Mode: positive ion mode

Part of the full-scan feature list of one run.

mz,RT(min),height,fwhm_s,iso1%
549.482,17.16,1.8e2,3,-
509.454,17.16,1.6e2,11,-
564.505,17.17,2.4e2,3,-
566.528,17.17,2.2e2,7,-
571.463,17.17,2.7e2,23,-
586.471,17.17,1.9e2,6,-
440.354,17.18,2.9e2,94,-
563.477,17.18,2.7e2,7,-
594.540,17.18,2.7e2,4,-
590.523,17.18,2.1e2,7,-
479.414,17.18,2.0e2,40,-
614.490,17.19,2.4e2,6,-
618.557,17.19,2.0e2,10,-
536.485,17.19,1.7e2,4,-
599.496,17.19,1.6e2,17,-
580.545,17.20,2.3e2,7,-
600.491,17.20,2.1e2,45,-
609.546,17.20,1.8e2,7,-
644.544,17.20,1.8e2,6,-
628.522,17.20,1.7e2,11,-
560.484,17.20,1.6e2,14,-
480.418,17.20,1.6e2,23,-
658.535,17.21,2.3e2,4,-
604.539,17.21,2.0e2,7,-
610.561,17.21,2.0e2,5,-
599.505,17.21,1.5e2,5,-
517.429,17.22,2.1e2,11,-
621.545,17.22,1.9e2,6,-
602.517,17.22,1.7e2,3,-
503.413,17.22,2.3e2,21,-
556.456,17.22,1.9e2,8,-
495.440,17.22,1.7e2,14,-
546.471,17.22,1.6e2,13,-
512.405,17.22,1.6e2,23,-
583.479,17.22,1.6e2,15,-
571.463,17.23,2.1e2,26,-
557.452,17.23,2.0e2,51,-
447.349,17.23,1.6e2,5,-
592.550,17.24,2.2e2,19,-
619.522,17.24,2.0e2,6,-
